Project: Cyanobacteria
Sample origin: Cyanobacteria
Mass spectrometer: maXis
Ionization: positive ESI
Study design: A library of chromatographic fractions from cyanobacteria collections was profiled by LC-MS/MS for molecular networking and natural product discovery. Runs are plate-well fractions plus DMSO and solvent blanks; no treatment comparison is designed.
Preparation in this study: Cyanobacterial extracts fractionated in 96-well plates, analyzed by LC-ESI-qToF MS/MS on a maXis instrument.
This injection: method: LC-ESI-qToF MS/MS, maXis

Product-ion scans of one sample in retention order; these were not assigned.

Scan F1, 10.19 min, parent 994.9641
Peak,mass/charge,Abundance (%)
1,90.979,5
2,158.959,6
3,178.942,5
4,226.951,8
5,302.173,6
6,330.242,5
7,360.312,5
8,362.926,5
9,417.260,4
10,424.145,5
11,430.923,6
12,447.151,5
13,495.307,5
14,496.313,5
15,510.254,6
16,520.572,5
17,522.596,100
18,523.597,41
19,524.478,5
20,524.600,13
21,531.420,5
22,538.258,6
23,569.348,5
24,605.432,5
25,611.258,5
26,745.410,4
27,797.785,5
28,806.503,5

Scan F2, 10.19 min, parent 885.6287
Peak,mass/charge,Abundance (%)
1,151.825,7
2,153.085,6
3,158.969,8
4,204.958,8
5,242.929,7
6,246.165,8
7,252.968,6
8,293.212,6
9,321.144,6
10,410.480,10
11,412.475,7
12,413.266,31
13,413.475,7
14,414.268,16
15,431.262,7
16,452.384,7
17,467.525,6
18,494.565,81
19,495.299,100
20,495.391,6
21,495.569,46
22,496.123,7
23,496.300,33
24,496.577,10
25,497.299,10
26,498.903,8
27,605.447,7
28,715.504,6

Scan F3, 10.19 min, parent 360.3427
Peak,mass/charge,Abundance (%)
1,71.084,33
2,149.020,85
3,158.968,100
4,171.218,41
5,176.885,34
6,194.201,40
7,226.954,72
8,264.095,41
9,330.363,45
10,338.214,42
11,358.152,35

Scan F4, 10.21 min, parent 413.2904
Peak,mass/charge,Abundance (%)
1,109.101,100
2,145.097,47
3,147.127,34
4,157.107,35
5,157.991,36
6,158.121,35
7,159.122,32
8,163.150,37
9,177.128,35
10,197.132,32
11,205.910,40
12,219.172,30
13,231.181,32
14,235.237,33
15,243.286,32
16,256.216,33
17,271.205,42
18,287.202,32
19,301.139,61
20,302.156,30
21,338.346,34
22,346.902,31
23,348.772,33
24,371.165,69
25,395.357,39
26,396.363,42
27,410.469,50
28,411.474,79

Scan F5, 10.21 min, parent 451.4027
Peak,mass/charge,Abundance (%)
1,121.099,53
2,169.051,55
3,184.890,66
4,226.949,47
5,243.171,75
6,243.941,46
7,245.192,53
8,257.261,46
9,289.720,47
10,318.915,70
11,339.338,57
12,371.690,68
13,376.285,46
14,382.836,46
15,386.243,67
16,387.162,54
17,407.866,55
18,413.263,100
19,413.341,42
20,420.456,53
21,439.689,57

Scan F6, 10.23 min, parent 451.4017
Peak,mass/charge,Abundance (%)
1,154.044,25
2,167.111,30
3,167.845,23
4,195.103,26
5,196.133,28
6,201.198,24
7,214.248,24
8,217.925,21
9,226.948,24
10,228.238,26
11,271.231,33
12,297.069,21
13,316.391,28
14,320.225,24
15,353.257,21
16,355.178,24
17,371.159,32
18,383.335,21
19,411.685,29
20,413.264,100
21,413.336,55
22,414.267,21
23,420.407,27
24,422.323,25
25,429.134,23
26,431.834,26
27,437.447,27
28,449.334,60

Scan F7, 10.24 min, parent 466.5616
Peak,mass/charge,Abundance (%)
1,111.043,86
2,128.950,88
3,139.115,100
4,188.096,80
5,219.107,72
6,223.013,74
7,239.105,78
8,242.278,92
9,265.958,74
10,313.217,96
11,329.127,94
12,383.226,80
13,423.312,62
14,441.329,94
15,460.158,76
16,463.507,72
17,463.772,88
18,464.488,78

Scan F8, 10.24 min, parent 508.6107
Peak,mass/charge,Abundance (%)
1,190.898,43
2,195.025,47
3,214.216,42
4,226.953,43
5,229.978,63
6,242.288,45
7,248.177,43
8,251.123,45
9,256.297,51
10,270.318,48
11,271.326,56
12,277.218,44
13,306.890,97
14,346.798,69
15,354.878,49
16,370.736,45
17,373.234,41
18,389.115,40
19,390.368,43
20,422.347,50
21,440.155,60
22,443.347,51
23,465.218,45
24,465.314,52
25,471.794,41
26,489.373,53
27,506.335,40
28,506.557,100

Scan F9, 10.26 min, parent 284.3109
Peak,mass/charge,Abundance (%)
1,76.937,85
2,107.148,65
3,109.097,51
4,115.080,91
5,120.044,49
6,125.849,76
7,152.072,61
8,156.178,57
9,164.107,69
10,177.161,61
11,209.164,77
12,210.049,61
13,213.890,53
14,215.208,50
15,219.052,58
16,221.050,51
17,222.170,50
18,237.222,53
19,251.199,69
20,259.171,62
21,266.286,100

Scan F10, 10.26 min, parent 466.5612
Peak,mass/charge,Abundance (%)
1,145.025,85
2,203.057,76
3,219.093,59
4,242.278,90
5,245.233,100
6,256.296,63
7,283.951,61
8,326.871,83
9,419.844,64
10,423.316,80
11,424.327,61
12,427.894,93
13,441.328,80
14,442.343,61
15,447.004,59
16,448.436,73
17,451.420,59
18,464.306,73

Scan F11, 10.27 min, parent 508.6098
Peak,mass/charge,Abundance (%)
1,173.069,38
2,193.099,38
3,226.949,41
4,233.158,44
5,236.047,40
6,250.231,36
7,268.303,36
8,279.306,39
9,284.196,38
10,306.894,100
11,315.203,43
12,316.228,44
13,320.870,37
14,323.237,36
15,369.174,43
16,439.162,70
17,441.296,61
18,442.887,41
19,444.144,49
20,446.714,38
21,449.338,48
22,451.783,36
23,465.334,46
24,467.534,38
25,505.324,41
26,505.801,42
27,506.378,37
28,506.573,43

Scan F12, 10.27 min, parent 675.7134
Peak,mass/charge,Abundance (%)
1,149.130,4
2,200.950,9
3,207.137,5
4,299.185,4
5,338.340,18
6,339.346,5
7,403.210,4
8,509.184,6
9,510.191,12
10,524.976,4
11,527.204,9
12,528.204,9
13,529.210,5
14,540.204,4
15,541.219,8
16,542.227,10
17,543.224,6
18,560.268,7
19,571.358,6
20,575.237,4
21,599.263,11
22,605.437,4
23,641.271,5
24,642.279,17
25,643.287,22
26,644.294,6
27,673.298,100
28,673.464,5

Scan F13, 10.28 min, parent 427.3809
Peak,mass/charge,Abundance (%)
1,145.025,23
2,148.123,24
3,149.135,18
4,158.963,49
5,161.166,20
6,177.132,29
7,187.151,17
8,205.086,21
9,215.176,19
10,224.152,19
11,226.952,100
12,227.177,22
13,256.184,19
14,271.212,24
15,273.293,19
16,288.925,19
17,289.917,18
18,320.325,18
19,343.265,18
20,344.257,20
21,356.973,21
22,357.148,22
23,385.196,21
24,391.360,21
25,409.350,43
26,424.490,29
27,425.354,28
28,425.489,25

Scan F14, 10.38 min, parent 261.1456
Peak,mass/charge,Abundance (%)
1,137.106,54
2,171.070,69
3,199.017,42
4,208.156,62
5,217.104,43
6,220.140,46
7,238.764,61
8,240.267,52
9,258.281,72
10,259.115,57
11,259.150,54
12,259.286,100

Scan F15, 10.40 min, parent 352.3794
Peak,mass/charge,Abundance (%)
1,90.977,45
2,97.099,100
3,109.116,42
4,111.121,50
5,117.016,27
6,125.131,36
7,127.149,30
8,199.095,38
9,216.923,31
10,218.910,31
11,219.190,45
12,226.954,29
13,237.109,27
14,241.078,30
15,271.844,27
16,282.976,30
17,284.814,36
18,287.179,30
19,314.189,24
20,315.093,36
21,333.096,28
22,349.180,24
23,350.181,47
24,350.269,32
25,350.305,36
26,350.348,30

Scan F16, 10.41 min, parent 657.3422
Peak,mass/charge,Abundance (%)
1,184.890,78
2,200.950,85
3,217.124,89
4,226.955,85
5,231.142,70
6,250.128,91
7,261.135,76
8,279.187,89
9,295.148,70
10,298.168,100
11,303.191,72
12,320.858,91
13,350.343,82
14,403.187,83
15,415.262,87
16,469.404,91
17,495.583,76
18,524.808,72
19,525.825,78
20,535.313,89
21,586.294,96
22,589.364,70
23,611.234,83
24,613.346,70
25,641.461,72
26,653.898,96
27,655.372,72
28,655.459,72

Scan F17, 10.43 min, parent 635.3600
Peak,mass/charge,Abundance (%)
1,226.953,12
2,362.925,12
3,430.912,10
4,433.238,4
5,447.216,7
6,459.218,4
7,460.225,7
8,461.232,22
9,462.235,10
10,473.230,7
11,474.241,4
12,487.248,5
13,515.238,4
14,519.240,4
15,532.237,4
16,533.252,12
17,534.260,6
18,535.269,6
19,536.272,4
20,561.287,100
21,562.290,48
22,563.299,46
23,564.303,19
24,589.286,7
25,606.286,4
26,607.287,9
27,608.296,4

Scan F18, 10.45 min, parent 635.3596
Peak,mass/charge,Abundance (%)
1,158.965,4
2,226.952,11
3,362.926,9
4,430.915,10
5,447.217,6
6,448.219,4
7,459.221,6
8,460.225,10
9,461.233,13
10,462.242,8
11,487.249,5
12,498.902,6
13,533.255,11
14,534.258,7
15,535.271,6
16,561.286,100
17,562.288,44
18,563.299,37
19,564.305,15
20,589.287,4
21,590.279,5
22,607.293,17
23,608.289,6
24,608.323,5
25,633.428,4

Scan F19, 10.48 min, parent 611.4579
Peak,mass/charge,Abundance (%)
1,160.972,21
2,184.901,23
3,226.947,40
4,242.923,20
5,259.059,19
6,263.168,19
7,301.216,26
8,336.929,25
9,370.249,22
10,377.262,18
11,440.532,21
12,443.302,19
13,448.259,19
14,452.215,20
15,459.254,19
16,472.900,24
17,509.580,19
18,554.477,20
19,565.864,25
20,577.289,100
21,578.285,70
22,579.290,43
23,592.396,23
24,607.064,21
25,607.760,21
26,608.762,29
27,609.306,94
28,609.382,20

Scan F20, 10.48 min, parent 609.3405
Peak,mass/charge,Abundance (%)
1,158.966,55
2,185.133,49
3,200.958,50
4,214.158,76
5,224.102,62
6,226.951,100
7,227.955,49
8,282.317,50
9,283.264,49
10,336.921,71
11,351.349,61
12,362.927,58
13,421.230,61
14,427.915,57
15,435.223,56
16,451.289,49
17,477.224,63
18,538.161,56
19,538.457,50
20,549.275,85
21,550.292,70
22,567.446,51
23,578.279,94
24,579.294,52
25,590.441,57
26,606.424,55
27,606.685,55
28,607.394,83

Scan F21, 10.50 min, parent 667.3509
Peak,mass/charge,Abundance (%)
1,158.965,29
2,184.893,20
3,226.951,71
4,265.747,19
5,283.264,19
6,306.210,21
7,362.928,76
8,430.913,44
9,465.225,31
10,466.235,18
11,480.249,21
12,481.268,23
13,503.250,41
14,549.285,53
15,559.265,35
16,560.272,37
17,566.889,27
18,593.280,100
19,594.279,20
20,607.300,26
21,608.291,34
22,635.299,38
23,636.289,21
24,663.460,19
25,663.514,20
26,665.332,97
27,665.387,55
28,665.428,23

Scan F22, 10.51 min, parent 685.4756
Peak,mass/charge,Abundance (%)
1,162.137,29
2,200.087,27
3,226.951,100
4,263.125,35
5,283.257,27
6,293.141,27
7,327.087,27
8,351.289,42
9,430.915,31
10,477.356,27
11,482.365,27
12,509.191,44
13,542.213,27
14,551.188,29
15,555.247,27
16,556.243,35
17,566.911,33
18,611.450,28
19,615.338,27
20,634.868,29
21,647.340,33
22,651.411,29
23,656.290,47
24,657.305,46
25,658.276,29
26,681.575,30
27,682.431,44
28,683.433,95

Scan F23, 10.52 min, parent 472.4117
Peak,mass/charge,Abundance (%)
1,200.953,40
2,270.900,29
3,270.979,36
4,283.271,28
5,336.836,31
6,336.924,37
7,365.186,34
8,383.378,30
9,385.223,31
10,411.363,38
11,455.394,30
12,459.749,34
13,464.913,28
14,469.320,33
15,469.387,69
16,470.389,100

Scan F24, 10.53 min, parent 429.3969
Peak,mass/charge,Abundance (%)
1,48.985,4
2,95.087,5
3,119.082,4
4,121.102,4
5,147.115,4
6,149.021,4
7,158.965,22
8,160.122,4
9,162.132,4
10,163.145,4
11,175.110,7
12,193.121,4
13,199.151,4
14,203.057,4
15,203.151,4
16,205.197,4
17,226.952,100
18,227.962,4
19,263.161,4
20,311.297,7
21,359.961,4
22,383.378,4
23,387.037,4
24,409.334,4
25,411.368,4
26,412.365,6
27,427.297,7
28,427.357,13

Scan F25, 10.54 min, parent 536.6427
Peak,mass/charge,Abundance (%)
1,158.971,96
2,185.887,59
3,226.955,60
4,227.946,63
5,241.103,68
6,241.276,57
7,261.949,63
8,263.058,60
9,270.311,100
10,272.974,71
11,282.280,54
12,325.814,53
13,352.793,54
14,380.069,65
15,402.180,65
16,430.917,53
17,440.524,68
18,466.343,54
19,467.351,60
20,468.346,79
21,469.325,60
22,473.343,54
23,477.313,57
24,493.339,90
25,495.301,81
26,496.296,56
27,533.284,56
28,534.383,65

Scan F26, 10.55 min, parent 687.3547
Peak,mass/charge,Abundance (%)
1,135.003,20
2,158.965,40
3,185.082,19
4,226.207,19
5,226.952,30
6,298.318,21
7,304.089,19
8,346.802,21
9,419.233,19
10,484.223,21
11,509.187,25
12,518.304,18
13,539.235,27
14,541.221,57
15,542.230,19
16,556.247,49
17,557.242,43
18,584.290,19
19,589.291,19
20,599.261,23
21,601.261,22
22,611.269,28
23,655.286,29
24,656.296,79
25,657.304,46
26,658.309,35
27,683.438,33
28,685.437,100

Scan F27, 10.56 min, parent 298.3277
Peak,mass/charge,Abundance (%)
1,133.979,45
2,158.966,47
3,182.898,43
4,184.887,100
5,216.977,34
6,229.119,31
7,258.277,28
8,258.892,36
9,259.283,31
10,281.304,33
11,296.164,39

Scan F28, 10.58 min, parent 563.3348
Peak,mass/charge,Abundance (%)
1,158.961,19
2,226.952,29
3,294.938,13
4,362.928,47
5,430.911,35
6,433.203,31
7,433.243,15
8,434.203,14
9,434.245,24
10,435.254,84
11,436.258,27
12,447.219,63
13,448.224,35
14,461.235,53
15,462.238,24
16,489.267,16
17,490.267,12
18,506.233,20
19,507.273,40
20,517.255,31
21,519.239,13
22,534.260,26
23,535.269,100
24,535.303,100
25,536.277,39
26,536.307,49
27,561.286,29

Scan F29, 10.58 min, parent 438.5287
Peak,mass/charge,Abundance (%)
1,161.098,55
2,186.226,83
3,214.254,94
4,228.264,59
5,230.845,56
6,242.284,95
7,243.286,61
8,252.165,75
9,266.961,78
10,270.315,64
11,300.960,58
12,301.180,72
13,304.034,64
14,315.209,67
15,371.167,100
16,378.368,73
17,394.195,58
18,406.216,87
19,417.194,62
20,426.040,58
21,436.342,94
22,436.378,80
23,436.490,72

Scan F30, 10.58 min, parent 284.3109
Peak,mass/charge,Abundance (%)
1,95.105,71
2,113.057,100
3,133.084,68
4,185.998,81
5,205.197,63
6,261.897,70
7,268.300,70
8,276.159,63

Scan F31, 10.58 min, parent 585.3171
Peak,mass/charge,Abundance (%)
1,158.993,42
2,162.909,33
3,174.057,34
4,200.952,43
5,226.953,80
6,254.283,39
7,260.293,33
8,270.079,33
9,302.180,34
10,326.066,38
11,333.292,35
12,353.931,39
13,389.178,36
14,442.183,42
15,446.441,34
16,471.293,34
17,530.443,34
18,538.217,37
19,538.260,48
20,540.240,34
21,553.816,39
22,554.369,66
23,556.380,40
24,560.387,47
25,582.396,100
26,582.910,51
27,583.397,75
28,583.638,35

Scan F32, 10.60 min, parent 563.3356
Peak,mass/charge,Abundance (%)
1,226.951,14
2,294.939,18
3,362.926,19
4,430.913,25
5,433.202,28
6,434.244,27
7,435.255,66
8,436.252,13
9,447.217,63
10,448.221,23
11,448.255,12
12,461.232,32
13,462.235,34
14,489.261,13
15,506.231,13
16,507.275,32
17,508.278,12
18,517.258,28
19,518.262,11
20,534.261,19
21,535.270,100
22,535.305,95
23,536.280,33
24,536.296,37
25,537.280,10
26,537.309,10
27,561.283,14

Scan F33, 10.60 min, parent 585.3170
Peak,mass/charge,Abundance (%)
1,226.951,14
2,242.928,18
3,255.242,19
4,311.149,13
5,356.221,15
6,362.915,17
7,378.910,14
8,410.966,15
9,420.880,13
10,429.245,13
11,449.777,15
12,451.372,15
13,458.337,12
14,469.679,14
15,491.347,12
16,538.826,14
17,539.958,12
18,557.249,14
19,582.399,100
20,582.904,29
21,583.295,20
22,583.338,13
23,583.404,26

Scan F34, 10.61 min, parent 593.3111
Peak,mass/charge,Abundance (%)
1,184.890,12
2,197.202,9
3,251.145,9
4,252.877,16
5,276.208,10
6,388.853,19
7,389.845,13
8,406.219,13
9,420.219,14
10,453.223,13
11,477.198,9
12,477.273,14
13,489.221,9
14,491.222,9
15,494.563,17
16,503.243,100
17,504.248,51
18,505.249,21
19,519.239,9
20,521.250,11
21,525.292,9
22,549.284,49
23,550.291,38
24,561.281,12
25,565.278,20
26,590.404,11
27,590.461,14
28,591.424,20

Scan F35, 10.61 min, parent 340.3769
Peak,mass/charge,Abundance (%)
1,125.135,19
2,184.890,25
3,197.182,25
4,226.219,25
5,237.112,26
6,256.187,24
7,292.021,22
8,298.305,20
9,299.319,20
10,303.305,23
11,304.301,21
12,319.235,19
13,321.313,24
14,325.251,20
15,332.856,19
16,338.340,100

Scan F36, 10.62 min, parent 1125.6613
Peak,mass/charge,Abundance (%)
1,133.084,10
2,158.956,7
3,199.935,10
4,226.951,15
5,227.967,9
6,281.061,12
7,309.180,7
8,313.177,8
9,318.046,7
10,327.220,8
11,362.921,9
12,389.130,7
13,410.954,8
14,445.054,7
15,448.866,8
16,462.346,10
17,536.602,11
18,562.295,24
19,563.301,100
20,563.364,8
21,564.303,25
22,565.305,20
23,566.886,12
24,582.471,8
25,582.701,8
26,615.248,8
27,635.332,23
28,650.761,8

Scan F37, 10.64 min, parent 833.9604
Peak,mass/charge,Abundance (%)
1,131.006,4
2,139.035,5
3,158.962,4
4,182.135,6
5,226.951,19
6,288.918,4
7,300.212,5
8,338.382,4
9,407.292,4
10,414.281,5
11,429.283,5
12,430.145,4
13,430.910,5
14,430.950,5
15,434.265,4
16,493.420,4
17,494.565,100
18,495.567,27
19,496.577,12
20,498.897,5
21,505.259,5
22,530.833,5
23,555.691,4
24,566.883,7
25,594.849,5
26,615.262,4
27,654.376,5
28,702.863,7

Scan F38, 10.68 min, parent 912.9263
Peak,mass/charge,Abundance (%)
1,117.902,4
2,158.964,11
3,208.104,4
4,226.953,7
5,226.985,4
6,235.048,6
7,252.873,5
8,336.931,5
9,362.927,4
10,437.242,5
11,437.867,5
12,438.503,6
13,466.441,5
14,467.818,5
15,482.303,5
16,494.143,4
17,494.409,5
18,494.565,100
19,495.573,35
20,498.905,5
21,522.595,5
22,708.792,5
23,727.557,5
24,780.735,5
25,794.573,5
26,896.770,5
27,909.645,5
28,910.678,5

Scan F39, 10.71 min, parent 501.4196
Peak,mass/charge,Abundance (%)
1,158.964,45
2,186.884,7
3,226.951,100
4,227.958,6
5,240.278,6
6,244.180,6
7,253.889,6
8,294.933,10
9,297.007,6
10,314.334,6
11,320.875,13
12,321.873,6
13,322.858,7
14,328.979,6
15,330.251,6
16,362.922,17
17,363.954,6
18,388.850,8
19,430.908,10
20,433.249,8
21,437.164,6
22,441.231,6
23,442.346,6
24,465.513,6
25,480.491,6
26,498.319,6
27,498.522,7
28,499.356,18

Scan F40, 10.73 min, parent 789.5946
Peak,mass/charge,Abundance (%)
1,130.008,42
2,155.071,41
3,158.094,39
4,158.961,74
5,226.953,100
6,228.149,55
7,230.078,46
8,241.109,72
9,244.140,58
10,285.138,47
11,289.216,41
12,329.157,64
13,330.165,71
14,343.216,100
15,369.233,52
16,401.230,47
17,430.925,41
18,437.297,43
19,454.855,45
20,465.219,41
21,477.312,41
22,478.330,40
23,482.574,40
24,486.876,39
25,522.599,60
26,547.329,82
27,575.350,78
28,786.552,56

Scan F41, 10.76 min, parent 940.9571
Peak,mass/charge,Abundance (%)
1,158.964,12
2,226.950,38
3,232.893,6
4,265.153,5
5,311.054,6
6,325.064,6
7,336.928,7
8,341.126,6
9,361.268,6
10,391.973,7
11,407.239,7
12,430.913,12
13,438.513,6
14,439.505,6
15,494.563,11
16,495.572,6
17,498.905,13
18,510.910,7
19,521.539,6
20,522.597,100
21,523.596,42
22,524.598,16
23,548.178,6
24,553.062,6
25,573.286,6
26,719.790,6
27,779.062,6
28,826.695,6

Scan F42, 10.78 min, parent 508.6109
Peak,mass/charge,Abundance (%)
1,158.968,45
2,195.103,50
3,210.115,61
4,246.780,44
5,256.302,47
6,257.303,48
7,270.312,49
8,279.259,47
9,287.968,48
10,301.281,56
11,310.349,44
12,332.953,47
13,352.797,57
14,381.789,44
15,431.412,43
16,432.388,57
17,441.296,48
18,442.287,56
19,443.359,66
20,453.214,56
21,473.468,43
22,488.545,55
23,505.318,78
24,505.349,67
25,505.451,57
26,505.527,49
27,506.527,89
28,506.568,100

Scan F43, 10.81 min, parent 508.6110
Peak,mass/charge,Abundance (%)
1,111.039,40
2,139.070,40
3,226.950,66
4,235.136,39
5,238.265,44
6,251.167,32
7,254.292,47
8,256.301,82
9,270.307,42
10,280.324,40
11,287.084,37
12,306.902,33
13,322.096,39
14,340.354,37
15,391.189,44
16,416.848,37
17,433.791,39
18,439.163,47
19,441.289,100
20,442.310,39
21,450.502,33
22,452.837,33
23,469.370,35
24,505.091,36
25,505.240,33
26,505.388,51
27,506.411,42
28,506.528,77

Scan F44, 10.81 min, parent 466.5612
Peak,mass/charge,Abundance (%)
1,175.108,10
2,188.153,11
3,193.107,12
4,226.947,13
5,244.221,13
6,253.205,10
7,255.153,11
8,265.954,10
9,271.204,12
10,271.230,11
11,312.980,13
12,315.357,10
13,325.261,12
14,355.305,11
15,357.273,12
16,376.732,11
17,409.361,12
18,427.301,13
19,427.356,100
20,428.356,57
21,434.405,13
22,445.362,20
23,446.364,11
24,463.270,13
25,463.302,19
26,463.774,11
27,464.281,11
28,464.516,19

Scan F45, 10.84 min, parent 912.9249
Peak,mass/charge,Abundance (%)
1,158.970,5
2,181.054,5
3,194.886,4
4,226.951,12
5,277.135,5
6,300.794,5
7,305.214,5
8,306.895,5
9,325.233,5
10,339.151,5
11,362.934,7
12,404.265,5
13,437.180,5
14,438.502,6
15,438.784,6
16,439.142,5
17,447.900,5
18,449.144,5
19,494.564,100
20,495.387,5
21,495.569,41
22,522.588,8
23,566.901,5
24,595.315,5
25,609.898,5
26,610.121,5
27,908.881,5
28,909.657,6

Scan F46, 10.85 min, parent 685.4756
Peak,mass/charge,Abundance (%)
1,147.124,16
2,158.960,15
3,163.038,16
4,226.953,100
5,252.873,17
6,253.088,19
7,263.125,18
8,319.139,18
9,362.919,17
10,383.175,17
11,421.889,15
12,441.305,15
13,483.265,15
14,509.186,23
15,551.402,21
16,567.408,17
17,576.368,23
18,599.244,17
19,600.272,20
20,642.427,19
21,644.653,22
22,676.234,19
23,681.314,18
24,682.331,16
25,682.520,17
26,683.435,47
27,683.495,27
28,683.571,27

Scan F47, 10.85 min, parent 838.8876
Peak,mass/charge,Abundance (%)
1,158.963,21
2,226.952,100
3,294.941,11
4,362.930,19
5,364.923,8
6,379.918,8
7,430.915,21
8,435.281,9
9,442.267,7
10,472.395,9
11,497.581,9
12,499.896,7
13,501.241,8
14,522.599,15
15,540.902,8
16,566.886,55
17,567.894,10
18,568.895,8
19,571.415,8
20,572.353,8
21,619.268,7
22,634.881,13
23,673.484,9
24,702.864,39
25,704.868,9
26,770.852,11
27,835.544,7
28,836.747,11

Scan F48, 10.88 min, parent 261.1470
Peak,mass/charge,Abundance (%)
1,54.048,66
2,71.947,58
3,168.133,65
4,178.988,35
5,188.983,78
6,219.104,53
7,242.148,68
8,253.107,73
9,258.275,100
10,259.117,49
11,259.154,54
12,259.279,66

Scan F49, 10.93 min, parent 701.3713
Peak,mass/charge,Abundance (%)
1,158.963,66
2,226.953,78
3,294.936,35
4,362.927,48
5,363.932,44
6,365.106,28
7,430.917,97
8,537.232,39
9,538.223,28
10,539.247,35
11,541.222,74
12,555.226,44
13,556.245,100
14,557.244,54
15,566.895,64
16,571.362,34
17,572.355,36
18,595.233,34
19,599.267,32
20,600.266,32
21,602.308,31
22,611.271,36
23,655.281,74
24,656.289,83
25,657.302,98
26,658.300,41
27,665.958,31
28,699.503,48

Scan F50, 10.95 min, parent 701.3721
Peak,mass/charge,Abundance (%)
1,158.967,10
2,226.951,54
3,271.084,8
4,362.924,47
5,370.238,9
6,430.914,100
7,498.902,16
8,500.904,10
9,509.187,10
10,537.225,8
11,541.223,12
12,556.242,9
13,559.263,7
14,560.273,11
15,565.462,8
16,566.891,21
17,571.361,18
18,585.289,9
19,599.266,12
20,609.248,9
21,634.875,11
22,655.294,10
23,656.297,33
24,657.303,31
25,658.300,9
26,698.487,12
27,698.984,14
28,699.473,8

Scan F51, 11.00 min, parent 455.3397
Peak,mass/charge,Abundance (%)
1,106.051,31
2,113.061,10
3,130.062,11
4,178.935,11
5,208.081,14
6,216.925,10
7,228.261,10
8,242.286,12
9,251.006,12
10,254.115,11
11,266.204,10
12,298.676,11
13,313.262,11
14,320.865,20
15,322.866,11
16,330.320,11
17,340.935,10
18,343.290,11
19,414.268,12
20,416.772,13
21,423.977,11
22,452.296,13
23,452.422,11
24,452.518,100
25,452.825,11
26,453.334,22
27,453.522,80
28,453.773,13
